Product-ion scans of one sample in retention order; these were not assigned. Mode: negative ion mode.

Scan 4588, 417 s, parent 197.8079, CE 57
160.8421:36 162.8391:100 197.8079:73

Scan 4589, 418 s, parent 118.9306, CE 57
50.2379:75 55.2263:100 101.9262:95

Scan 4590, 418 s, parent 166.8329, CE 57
55.5458:2 57.5036:2 114.4855:2 118.4461:2 141.1398:2 166.8335:100

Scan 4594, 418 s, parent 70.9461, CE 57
57.4841:100

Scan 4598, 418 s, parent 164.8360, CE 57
164.8004:1 164.8362:100 164.8621:1 164.8692:1 164.8820:1

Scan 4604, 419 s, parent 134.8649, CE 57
99.9258:11 134.8654:100

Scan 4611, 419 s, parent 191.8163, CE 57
153.8688:22 156.8476:100 191.8166:65

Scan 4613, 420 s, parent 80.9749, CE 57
80.9018:100

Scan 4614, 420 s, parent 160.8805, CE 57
160.8090:2 160.8421:100 160.8846:1

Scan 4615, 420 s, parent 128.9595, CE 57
96.9401:100 101.0876:95

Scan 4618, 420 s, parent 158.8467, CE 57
155.8651:1 158.8467:100

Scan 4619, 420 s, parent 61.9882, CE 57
61.9883:100

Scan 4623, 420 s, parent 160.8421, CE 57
160.8096:2 160.8421:100 160.8833:1

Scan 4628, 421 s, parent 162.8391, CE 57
162.8061:2 162.8392:100 162.8814:2

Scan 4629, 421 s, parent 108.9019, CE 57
70.8426:9 83.1719:11 89.7877:9 108.9019:100

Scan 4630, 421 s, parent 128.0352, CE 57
52.0151:7 76.9548:7 128.0351:100

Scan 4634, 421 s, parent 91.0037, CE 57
62.8297:100 88.6657:83

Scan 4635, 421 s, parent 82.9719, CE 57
50.5638:100 50.7958:80 52.6537:76 70.3154:89

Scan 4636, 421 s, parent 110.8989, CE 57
80.2508:11 110.8989:100

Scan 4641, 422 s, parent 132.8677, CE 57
78.9003:1 78.9593:2 92.9689:1 132.8678:100

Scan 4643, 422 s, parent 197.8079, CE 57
160.8421:35 162.8391:100 197.8080:71

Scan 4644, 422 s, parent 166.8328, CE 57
52.8066:1 85.3165:1 91.7477:1 93.5861:1 114.0272:1 128.5773:2 138.2379:1 166.8336:100

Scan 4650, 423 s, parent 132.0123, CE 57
62.2206:87 121.3196:100

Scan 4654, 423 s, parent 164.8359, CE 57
164.8030:1 164.8362:100 164.8758:1

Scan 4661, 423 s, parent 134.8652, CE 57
60.7741:1 134.8653:100

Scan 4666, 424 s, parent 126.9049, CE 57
83.9980:1 104.9235:1 126.9049:100

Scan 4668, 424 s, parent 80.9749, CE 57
54.9827:100 56.7333:88 63.1444:92 64.2505:90 77.2886:93

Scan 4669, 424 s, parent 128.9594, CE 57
79.7469:81 91.2295:100 111.5690:89 118.2157:85 118.4471:99 119.0841:86

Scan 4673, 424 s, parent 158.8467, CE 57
50.1768:1 68.7552:1 75.6345:1 83.3183:1 158.8467:100

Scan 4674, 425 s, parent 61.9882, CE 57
61.9883:100

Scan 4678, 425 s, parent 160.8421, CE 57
160.8099:2 160.8422:100 160.8834:1

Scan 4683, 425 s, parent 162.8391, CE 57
162.8012:1 162.8392:100 162.8842:1

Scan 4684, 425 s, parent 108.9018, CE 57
57.7332:17 93.3726:17 104.4787:17 108.9020:100

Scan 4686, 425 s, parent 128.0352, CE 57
104.9017:11 128.0353:100

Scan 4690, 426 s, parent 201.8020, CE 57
164.8361:100 166.8332:30 201.8022:84

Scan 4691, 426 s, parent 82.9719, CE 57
54.8283:100 57.2069:100 77.5586:96

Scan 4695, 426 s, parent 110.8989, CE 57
77.0284:34 99.0327:36 110.8985:100

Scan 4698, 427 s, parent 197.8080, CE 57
160.8421:36 162.8391:100 197.8080:55

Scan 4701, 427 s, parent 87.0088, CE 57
56.4754:35 87.0087:100

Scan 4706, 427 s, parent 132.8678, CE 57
65.9460:2 115.0035:2 132.8678:100

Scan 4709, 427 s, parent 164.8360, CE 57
164.8032:1 164.8100:1 164.8362:100 164.8779:1

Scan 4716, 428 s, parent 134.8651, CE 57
128.1233:1 134.8653:100

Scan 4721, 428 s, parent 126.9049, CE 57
67.9795:1 75.1106:1 126.9049:100

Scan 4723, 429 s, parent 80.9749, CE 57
54.9992:93 60.7471:100 61.0364:93 63.1700:97

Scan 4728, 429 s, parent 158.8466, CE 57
54.3098:1 75.8037:1 96.2278:1 102.1800:1 125.5530:1 145.4241:1 158.8467:100

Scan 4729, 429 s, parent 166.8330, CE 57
71.9930:2 92.9286:3 118.9016:2 166.8333:100

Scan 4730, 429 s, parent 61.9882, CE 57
61.9882:100

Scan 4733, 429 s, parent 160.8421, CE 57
160.8008:1 160.8422:100 160.8667:1 160.8744:2

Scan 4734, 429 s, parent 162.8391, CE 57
162.8040:2 162.8130:1 162.8391:100 162.8636:1 162.8713:1 162.8843:1

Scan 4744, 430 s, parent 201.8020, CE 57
164.8361:100 166.8332:32 201.8021:74

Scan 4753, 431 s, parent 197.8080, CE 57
160.8421:37 162.8391:100 197.8080:82

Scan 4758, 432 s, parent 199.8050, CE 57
162.8390:76 164.8360:70 199.8050:100

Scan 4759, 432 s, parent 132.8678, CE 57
132.8411:1 132.8678:100 132.9011:1 133.0664:2

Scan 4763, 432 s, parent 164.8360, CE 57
164.7960:1 164.8361:100 164.8611:1 164.8687:1 164.8841:1

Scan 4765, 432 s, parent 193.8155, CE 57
158.8467:100 193.8154:49

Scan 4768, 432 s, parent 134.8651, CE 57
134.8342:2 134.8653:100 134.8900:2

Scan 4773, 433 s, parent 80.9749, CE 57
53.2924:89 72.2107:100

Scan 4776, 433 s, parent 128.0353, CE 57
98.0117:10 128.0353:100

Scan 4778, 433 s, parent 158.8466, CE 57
55.2134:1 66.8650:1 75.8115:1 78.2121:1 118.4514:1 158.8466:100

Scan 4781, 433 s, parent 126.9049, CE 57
125.8722:1 126.8817:9 126.9049:100 126.9330:2

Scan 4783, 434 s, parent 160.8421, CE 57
160.8035:1 160.8421:100 160.8667:1 160.8735:1 160.8873:1

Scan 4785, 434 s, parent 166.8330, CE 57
166.8333:100 166.8750:2

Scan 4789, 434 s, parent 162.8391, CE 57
162.7982:1 162.8391:100 162.8633:1 162.8712:2

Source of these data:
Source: Homo sapiens
Acquired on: Thermo Q Exactive HF hybrid Orbitrap
Sample: time: 4 days; strain: A549; treatment: mock infection (DMEM only); material: A549 cells; genotype: Human
Data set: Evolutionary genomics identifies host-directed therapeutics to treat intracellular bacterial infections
